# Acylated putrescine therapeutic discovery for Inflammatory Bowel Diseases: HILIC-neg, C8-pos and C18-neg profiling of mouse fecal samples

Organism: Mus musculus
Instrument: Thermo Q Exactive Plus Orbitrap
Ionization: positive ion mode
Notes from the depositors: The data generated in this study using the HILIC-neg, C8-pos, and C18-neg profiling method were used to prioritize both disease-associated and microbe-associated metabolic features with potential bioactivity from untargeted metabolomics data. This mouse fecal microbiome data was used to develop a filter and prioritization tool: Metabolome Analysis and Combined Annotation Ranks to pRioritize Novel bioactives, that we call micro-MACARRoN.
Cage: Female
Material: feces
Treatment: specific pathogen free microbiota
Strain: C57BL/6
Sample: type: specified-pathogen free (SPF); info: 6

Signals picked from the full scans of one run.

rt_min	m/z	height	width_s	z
5.00	430.332	3.3e5	7	1
5.00	394.353	1.8e6	10	1
5.00	403.262	1.2e6	10	1
5.00	483.408	5.3e5	11	1
5.00	688.483	4.3e5	5	2
5.01	350.326	7.1e5	11	1
5.01	333.300	4.4e5	12	1
5.01	402.267	3.9e5	9	-
5.01	289.273	3.8e5	18	1
5.01	556.907	3.6e5	8	-
5.02	600.432	1.1e6	6	1
5.02	622.445	1.0e6	6	-
5.03	578.419	7.1e5	7	2
5.03	465.334	3.3e5	5	1
5.03	394.277	5.9e5	4	1
5.04	322.271	5.7e5	3	1
5.04	437.362	1.6e6	4	-
5.04	368.259	4.1e5	9	-
5.04	372.347	3.6e5	11	1
5.05	413.303	6.9e5	7	1
5.05	391.183	3.3e5	6	-
5.06	459.344	1.6e6	5	1
5.06	438.366	3.5e5	4	-
5.06	325.271	9.4e5	5	1
5.06	328.266	9.2e5	10	-
5.06	385.166	7.6e5	5	1
5.06	346.278	7.4e5	7	-
5.06	544.337	7.4e5	4	1
5.06	435.347	5.6e5	7	1
5.06	480.308	5.3e5	5	1
5.06	348.274	5.2e5	4	-
5.06	371.101	4.3e5	6	1
5.07	617.385	6.2e5	4	1
5.07	379.320	5.2e5	3	1
5.07	433.331	3.3e5	4	1
5.08	317.179	1.6e6	5	1
5.08	266.172	5.4e5	6	1
5.08	595.403	5.1e5	3	1
5.08	601.419	4.5e5	3	1
5.08	323.195	1.6e6	4	1
5.08	469.346	1.8e6	5	1
5.08	320.258	8.3e5	4	-
5.08	317.188	4.1e5	3	-
5.09	511.520	1.3e6	3	1
5.09	533.502	5.8e5	4	1
5.10	391.320	1.8e6	7	1
5.10	491.328	9.6e5	6	1
5.10	428.373	7.3e5	3	1
5.10	287.306	5.5e5	6	1
5.10	354.336	1.0e6	5	1
5.10	237.075	8.3e5	10	-
5.10	426.321	6.8e5	1	-
5.10	373.273	3.3e5	1	-
5.11	455.334	1.3e6	6	1
5.13	608.523	5.0e5	5	1
5.13	356.352	6.7e5	5	1
5.13	423.326	4.5e5	6	1
5.13	238.067	3.5e5	10	-
5.14	270.279	9.0e5	5	1
5.15	449.154	4.0e5	6	-
5.16	695.993	3.6e5	5	-
5.17	449.303	6.5e5	4	1
5.17	673.980	5.0e5	5	-
5.17	651.967	8.1e5	5	1
5.18	431.352	1.2e6	9	1
5.18	695.491	4.3e5	5	1
5.18	501.298	4.2e5	3	1
5.18	379.262	1.3e6	2	-
5.18	673.478	7.5e5	5	-
5.18	585.426	4.9e5	5	2
5.18	397.273	4.8e5	4	-
5.18	485.271	4.5e5	2	1
5.18	393.278	3.7e5	2	-
5.19	651.465	1.1e6	5	1
5.19	709.539	1.1e6	2	1
5.19	452.373	7.5e5	4	-
5.19	466.389	7.1e5	5	1
5.19	483.224	7.1e5	3	-
5.19	700.589	1.2e6	3	-
5.19	480.317	9.0e5	2	1
5.19	401.341	6.5e5	3	-
5.19	607.941	5.6e5	3	-
5.19	359.315	3.9e5	74	-
5.20	421.253	1.2e6	3	1
5.20	629.452	1.2e6	5	2
5.20	399.326	9.8e5	3	-
5.20	479.316	5.1e5	2	-
5.20	340.285	4.8e5	2	-
5.20	444.347	4.2e5	2	-
5.20	381.300	3.3e5	2	-
5.20	683.482	4.9e5	1	-
5.20	297.279	4.7e5	3	-
5.20	441.299	3.3e5	3	-
5.21	387.326	1.1e6	3	-
5.21	442.307	6.2e5	2	-
5.21	680.487	3.8e5	2	-
5.21	495.308	3.7e5	2	-
5.21	314.295	8.5e5	2	-
5.21	728.603	8.8e5	3	-
5.21	709.510	4.2e5	1	-
5.22	651.535	1.9e6	2	-
5.22	416.240	6.4e5	3	-
5.22	410.314	5.0e5	3	-
5.22	460.342	1.1e6	3	-
5.22	607.439	9.9e5	5	-
5.23	370.243	1.8e6	5	-
5.23	712.514	1.7e6	2	-
5.23	707.502	1.7e6	4	-
5.23	1043.788	1.1e6	6	-
5.24	376.318	1.6e6	3	-
5.24	289.274	1.1e6	1	-
5.25	759.528	1.3e6	6	-
5.25	409.310	1.2e6	10	-
5.25	1037.771	1.5e6	4	-
5.25	526.314	1.3e6	4	-
5.26	760.532	9.3e5	3	-
5.26	444.347	7.6e5	3	-
5.27	356.275	1.0e6	4	-
5.27	637.305	1.0e6	5	-
5.27	444.319	7.7e5	1	-
5.27	669.547	6.6e5	3	-
5.28	460.342	8.0e5	3	-
5.28	357.280	1.4e6	11	-
5.29	331.339	5.9e5	3	-
5.29	747.520	6.0e5	3	-
5.29	429.373	4.4e5	3	-
5.29	429.252	1.4e6	10	-
5.29	289.293	6.1e5	3	-
5.30	442.307	6.4e5	2	-
5.30	282.279	1.6e6	4	-
5.30	371.295	7.3e5	5	-
5.30	313.244	6.6e5	2	-
5.30	701.593	4.8e5	3	-
5.30	355.283	4.6e5	2	-
5.31	421.253	1.3e6	4	-
5.31	483.224	6.6e5	3	-
5.31	397.273	5.6e5	4	-
5.32	728.604	7.4e5	6	-
5.32	497.239	3.2e5	2	-
5.32	389.326	1.1e6	5	-
5.33	387.326	1.1e6	5	-
5.33	700.589	1.0e6	4	-
5.33	480.316	5.8e5	3	-
5.33	394.340	4.3e5	5	-
5.33	585.477	3.3e5	2	-
5.33	711.593	1.1e6	3	-
5.33	392.287	4.2e5	3	-
5.33	541.450	3.9e5	4	-
5.33	247.242	1.5e6	5	-
5.33	566.349	1.4e6	4	1
5.33	672.525	6.9e5	3	-
5.33	726.604	6.2e5	5	-
5.33	578.437	5.9e5	6	2
5.33	628.498	5.5e5	3	-
5.33	724.513	4.6e5	3	-
5.33	441.252	3.7e5	1	-
5.33	485.272	3.4e5	5	-
5.34	393.336	1.5e6	5	-
5.34	738.606	4.8e5	2	1
5.34	681.489	3.5e5	5	-
5.34	316.321	7.1e5	33	-
5.34	303.289	5.0e5	4	1
5.34	503.695	4.1e5	4	-
5.35	388.341	1.4e6	3	1
5.35	496.421	1.2e6	3	1
5.35	283.263	1.0e6	4	-
5.35	540.447	1.0e6	5	-
5.35	584.473	9.2e5	4	-
5.35	506.360	5.6e5	3	-
5.35	666.564	5.6e5	3	1
5.35	714.596	4.9e5	3	-
5.35	347.315	4.4e5	4	-
5.35	489.020	4.0e5	1	-
5.35	391.341	3.6e5	4	-
5.35	717.459	3.6e5	2	-
5.35	597.521	3.3e5	3	-
5.35	452.394	1.3e6	5	1
5.35	400.322	1.2e6	3	1
5.35	408.368	1.1e6	3	1
5.35	702.500	7.2e5	4	2
5.35	614.447	5.4e5	7	2
5.35	399.327	4.7e5	3	-
5.35	735.576	4.0e5	2	-
5.35	413.342	3.4e5	4	-
5.36	680.486	9.3e5	5	2
5.36	414.338	8.4e5	3	-
5.36	364.342	7.0e5	4	-
5.36	330.337	4.0e5	31	-
5.36	248.245	3.4e5	3	-
5.37	658.473	1.1e6	5	2
5.37	329.247	4.7e5	6	-
5.37	743.561	9.3e5	3	1
5.37	427.389	6.7e5	4	1
5.37	389.305	6.3e5	5	-
5.37	395.256	6.1e5	7	-
5.37	353.284	5.9e5	4	-
5.37	636.962	5.6e5	6	-
5.37	727.600	1.8e6	7	-
5.37	716.549	1.6e6	4	-
5.37	464.313	1.4e6	4	1
5.37	753.616	1.1e6	3	1
5.37	353.248	6.7e5	3	-
5.37	385.346	5.6e5	4	1
5.37	712.515	5.5e5	2	-
5.37	508.377	4.1e5	3	-
5.37	656.492	4.0e5	6	-
5.38	713.511	1.9e6	3	1
5.38	843.558	4.1e5	3	-
5.38	378.232	5.3e5	7	-
5.39	419.293	5.9e5	4	1
5.39	405.278	1.6e6	4	1
5.39	649.471	1.1e6	5	1
5.39	392.282	5.1e5	2	-
5.39	457.240	4.5e5	3	1
5.39	401.197	3.5e5	11	-
5.39	623.434	3.4e5	3	1
5.40	917.622	1.4e6	3	1
5.40	378.266	1.3e6	4	-
5.40	655.488	9.9e5	5	-
5.40	636.460	6.6e5	8	-
5.40	942.717	5.4e5	3	-
5.40	404.281	4.8e5	3	-
5.40	683.481	3.3e5	3	-
5.40	622.420	1.4e6	6	-
5.41	379.216	1.1e6	8	1
5.41	480.405	1.1e6	5	1
5.41	349.212	8.4e5	4	1
5.41	337.167	6.3e5	5	-
5.41	443.350	4.9e5	6	-
5.41	337.205	4.4e5	6	-
5.41	879.675	4.2e5	3	-
5.41	683.387	3.6e5	3	1
5.41	300.289	3.3e5	9	-
5.41	432.383	1.3e6	4	1
5.42	428.316	1.5e6	3	1
5.42	423.326	6.7e5	5	1
5.42	450.298	5.6e5	3	1
5.42	463.318	4.4e5	4	-
5.42	336.326	1.3e6	8	1
5.42	387.182	8.4e5	11	-
5.42	627.433	7.3e5	6	-
5.42	421.306	4.4e5	6	-
5.42	323.257	4.4e5	5	-
5.43	923.639	6.7e5	6	1
5.43	365.200	5.0e5	7	1
5.43	351.220	3.8e5	7	-
5.43	247.133	3.8e5	7	-
5.43	438.394	3.3e5	9	-
5.43	739.532	3.2e5	8	-
5.43	479.313	8.8e5	4	1
5.43	474.358	3.6e5	3	1
5.44	457.331	1.1e6	4	1
5.44	356.315	3.6e5	4	-
5.45	311.294	1.3e6	4	1
5.45	263.237	1.1e6	5	1
5.45	361.271	5.5e5	5	1
5.46	459.347	1.8e6	4	1
5.46	281.247	1.0e6	5	-
5.46	429.336	5.6e5	5	1
5.46	504.306	5.2e5	5	1
5.47	499.339	5.8e5	3	1
5.47	308.295	5.0e5	4	1
5.47	290.284	4.5e5	4	1
5.47	447.347	3.3e5	4	1
5.47	313.250	4.1e5	3	-
5.48	273.257	1.4e6	4	1
5.48	394.331	5.7e5	4	1
5.48	525.341	3.6e5	4	-
5.49	342.300	4.2e5	8	1
5.49	393.199	3.3e5	7	1
5.49	689.404	3.2e5	6	-
5.50	385.235	6.0e5	10	1
5.53	566.349	6.3e5	6	1
5.53	270.279	6.2e5	4	1
5.53	607.458	6.2e5	12	2
5.53	710.009	5.1e5	7	2
5.54	417.369	1.9e6	4	1
5.54	250.178	4.4e5	4	1
5.54	449.154	3.7e5	7	-
5.54	687.996	6.0e5	6	2
5.54	731.520	5.9e5	6	2
5.54	508.367	3.3e5	6	3
5.54	458.399	1.4e6	5	1
5.54	424.282	6.5e5	3	1
5.54	698.562	4.3e5	4	-
5.55	739.501	1.4e6	6	1
5.55	383.256	1.1e6	3	1
5.55	580.365	9.3e5	3	1
5.55	709.508	5.9e5	7	1
5.55	296.220	4.8e5	5	1
5.55	253.252	4.3e5	5	1
5.55	687.495	8.2e5	7	-
5.55	249.185	3.7e5	8	1
5.55	402.338	3.5e5	4	1
5.56	697.559	9.7e5	4	-
5.56	711.575	9.4e5	3	1
5.56	376.342	9.8e5	5	1
5.56	494.421	5.2e5	3	1
5.57	356.279	3.4e5	4	-
5.57	643.469	3.2e5	10	-
5.57	463.378	4.1e5	6	1
5.58	665.983	5.2e5	7	2
5.58	761.483	6.4e5	2	1
5.58	393.278	6.8e5	5	1
5.59	421.254	3.5e5	6	1
5.59	325.211	8.9e5	5	1
5.59	353.245	7.5e5	7	1
5.59	665.481	6.8e5	7	1
5.60	412.379	4.1e5	3	-
5.60	303.229	3.5e5	5	-
5.60	572.369	3.2e5	3	1
5.62	573.417	1.6e6	4	-
5.62	355.215	1.3e6	5	1
5.62	327.221	1.0e6	5	-
5.62	845.622	6.2e5	3	1
5.62	635.387	4.8e5	4	1
5.62	404.316	4.6e5	3	-
5.62	354.232	3.9e5	5	-
5.62	295.194	1.7e6	5	1
5.62	363.182	1.6e6	5	1
5.62	341.200	6.6e5	5	1
5.62	313.205	5.3e5	5	-
5.63	379.263	7.6e5	6	1
5.63	278.245	6.1e5	7	1
5.63	377.197	5.9e5	6	-
5.63	641.404	4.0e5	6	1
5.63	574.420	5.4e5	4	-
5.63	350.305	4.7e5	4	1
5.63	601.451	3.4e5	3	1
5.64	258.206	5.1e5	33	-
5.64	491.292	1.1e6	3	1
5.64	445.383	4.7e5	4	-
5.65	328.321	9.8e5	4	1
5.65	257.267	5.8e5	31	-
5.66	419.352	8.8e5	6	1
5.66	483.365	3.3e5	3	1
5.66	492.323	4.4e5	3	1
5.66	436.378	3.7e5	3	-
5.67	377.268	1.2e6	6	1
5.67	266.173	1.1e6	9	1
5.67	315.289	8.4e5	4	1
5.67	256.227	3.5e5	5	-
5.67	475.297	3.5e5	4	1
5.67	334.331	4.3e5	4	1
5.67	243.195	4.1e5	5	-
5.68	317.305	1.2e6	4	1
5.68	362.303	3.9e5	5	1
5.68	669.614	3.4e5	3	1
5.69	250.178	7.0e5	5	-
5.69	450.394	5.3e5	7	1
5.69	542.390	3.4e5	6	-
5.69	238.067	3.6e5	20	-
5.69	528.049	3.2e5	6	-
5.70	424.282	5.4e5	5	1
5.70	566.349	4.6e5	6	-
5.70	315.337	1.6e6	5	1
5.70	384.347	1.5e6	6	1
5.70	589.564	1.3e6	3	1
5.70	636.554	6.0e5	5	1
5.70	527.715	3.9e5	7	1
5.71	519.359	1.8e6	4	1
5.71	406.329	1.2e6	4	1
5.71	715.500	6.4e5	6	-
5.71	449.154	3.5e5	6	-
5.71	322.251	5.0e5	4	-
5.72	760.541	4.1e5	7	2
5.72	513.039	3.5e5	7	3
5.72	498.363	3.5e5	7	3
5.72	237.075	9.1e5	10	-
5.72	716.516	6.3e5	7	1
5.72	296.219	5.9e5	5	1
5.72	334.310	4.2e5	10	1
5.73	636.479	7.0e5	10	2
5.73	738.528	5.4e5	7	2
5.73	483.381	5.2e5	4	1
5.74	307.263	8.2e5	6	1
5.74	664.585	7.6e5	3	1
5.74	435.347	7.6e5	4	1
5.75	594.380	1.6e6	2	1
5.75	717.017	5.4e5	7	-
5.75	695.004	4.2e5	7	-
5.77	538.387	6.4e5	3	1
5.77	569.478	6.3e5	3	1
5.77	425.305	6.0e5	5	1
5.78	694.502	5.5e5	8	-
5.78	329.245	5.0e5	4	-
5.78	523.361	3.3e5	4	-
5.78	389.197	1.1e6	4	-
5.78	353.245	5.5e5	3	1
5.79	609.484	1.1e6	2	1
5.79	305.245	8.5e5	2	1
5.79	379.262	4.7e5	3	1
5.79	395.214	4.1e5	4	-
5.79	380.247	3.7e5	4	-
5.80	508.377	7.7e5	4	1
5.80	929.686	6.5e5	3	1
5.80	923.669	5.4e5	3	1
5.80	353.236	5.2e5	5	1
5.80	300.290	4.8e5	5	1
5.80	488.311	4.3e5	3	-
